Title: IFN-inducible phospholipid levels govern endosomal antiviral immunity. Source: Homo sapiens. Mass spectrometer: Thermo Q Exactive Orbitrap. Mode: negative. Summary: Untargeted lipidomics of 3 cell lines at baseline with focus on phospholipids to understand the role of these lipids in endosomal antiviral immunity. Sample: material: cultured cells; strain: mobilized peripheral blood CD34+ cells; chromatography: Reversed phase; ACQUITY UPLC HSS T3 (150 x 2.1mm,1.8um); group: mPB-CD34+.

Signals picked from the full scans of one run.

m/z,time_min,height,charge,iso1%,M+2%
873.6461,9.40,7.1e3,-,-,-
281.2134,9.40,6.9e3,-,-,-
253.1454,9.40,6.1e3,-,-,-
182.9501,9.41,6.6e3,-,-,-
160.0723,9.41,5.2e3,-,-,-
536.3039,9.42,7.8e3,-,-,-
551.3405,9.42,7.0e3,-,-,-
262.9771,9.42,5.7e3,-,-,-
721.4535,9.42,4.9e3,-,-,-
506.1500,9.44,8.6e3,-,-,-
176.0826,9.44,6.1e3,-,-,-
238.9694,9.44,5.4e3,-,-,-
201.0256,9.44,5.0e3,-,-,-
559.3621,9.45,1.8e4,-,-,-
220.9551,9.45,6.2e3,-,-,-
536.1682,9.46,2.7e4,1,43,-
494.2136,9.46,7.3e3,-,-,-
422.0813,9.46,6.8e3,-,-,-
641.2702,9.46,5.7e3,-,-,-
854.6759,9.48,2.8e4,-,-,-
385.1729,9.48,5.6e3,-,-,-
520.1787,9.50,7.3e3,-,-,-
173.0818,9.50,6.5e3,-,-,-
232.9251,9.50,5.5e3,-,-,-
411.1666,9.50,5.5e3,-,-,-
808.6714,9.51,6.0e3,-,-,-
163.0872,9.51,5.4e3,-,-,-
464.3161,9.52,1.3e4,-,-,-
283.2587,9.52,7.0e3,-,-,-
227.1293,9.52,6.7e3,-,-,-
873.7104,9.52,5.8e3,-,-,-
311.1513,9.52,5.6e3,-,-,-
210.9315,9.52,5.1e3,-,-,-
855.6798,9.54,1.5e4,-,-,-
167.0822,9.54,7.4e3,-,-,-
368.2484,9.54,7.0e3,-,-,-
172.1057,9.54,6.2e3,-,-,-
239.0679,9.54,6.1e3,-,-,-
208.9401,9.54,5.0e3,-,-,-
871.6652,9.56,1.7e4,-,-,-
469.2677,9.56,1.5e4,-,-,-
288.9487,9.56,7.1e3,-,-,-
684.4278,9.56,6.4e3,-,-,-
511.1499,9.56,6.0e3,-,-,-
154.0868,9.56,5.8e3,-,-,-
280.2375,9.56,4.6e3,-,-,-
868.6919,9.58,3.0e4,1,51,-
257.1767,9.58,6.9e3,-,-,-
740.5630,9.60,9.9e3,-,-,-
1165.9919,9.60,8.1e3,-,-,-
151.0871,9.60,7.9e3,-,-,-
533.1391,9.60,7.3e3,-,-,-
325.1517,9.60,6.6e3,-,-,-
213.1134,9.63,5.6e3,-,-,-
844.6496,9.65,1.0e4,-,-,-
541.3076,9.65,6.7e3,-,-,-
771.5778,9.65,5.8e3,-,-,-
519.1779,9.66,2.0e4,-,-,-
395.2673,9.66,1.7e4,-,-,-
303.2341,9.66,9.8e3,-,-,-
239.1294,9.66,6.0e3,-,-,-
242.8735,9.72,6.6e3,-,-,-
307.2655,9.74,2.9e4,1,26,-
829.5367,9.74,8.2e3,-,-,-
171.0663,9.74,6.9e3,-,-,-
197.0204,9.74,6.3e3,-,-,-
730.5428,9.74,6.0e3,-,-,-
253.1818,9.74,5.5e3,-,-,-
158.9386,9.75,8.9e3,-,-,-
437.1094,9.75,8.3e3,-,-,-
766.5817,9.75,7.4e3,-,-,-
785.5187,9.75,7.3e3,-,-,-
774.5675,9.77,8.6e3,-,-,-
239.0679,9.77,7.4e3,-,-,-
660.3707,9.77,5.5e3,-,-,-
555.3179,9.79,2.3e4,-,-,-
172.9939,9.79,5.3e3,-,-,-
715.5504,9.81,1.3e4,-,-,-
646.2962,9.81,7.5e3,-,-,-
248.9740,9.83,3.1e4,-,-,-
178.8802,9.83,1.4e4,-,-,-
638.1824,9.83,9.6e3,-,-,-
176.0826,9.83,9.1e3,-,-,-
679.4058,9.83,8.5e3,-,-,-
862.6505,9.83,6.6e3,-,-,-
1180.0077,9.86,9.3e3,-,-,-
465.1292,9.86,8.6e3,-,-,-
451.3102,9.86,6.5e3,-,-,-
257.1767,9.86,5.7e3,-,-,-
213.0156,9.88,1.0e4,-,-,-
637.4201,9.88,8.3e3,-,-,-
828.6175,9.88,7.9e3,-,-,-
190.0985,9.88,7.1e3,-,-,-
578.2153,9.90,3.6e4,-,-,-
537.3241,9.90,3.1e4,-,-,-
551.3401,9.90,1.8e4,1,41,-
575.3512,9.90,1.5e4,-,-,-
725.5149,9.90,6.9e3,-,-,-
185.0818,9.91,9.8e3,-,-,-
541.3074,9.91,8.0e3,-,-,-
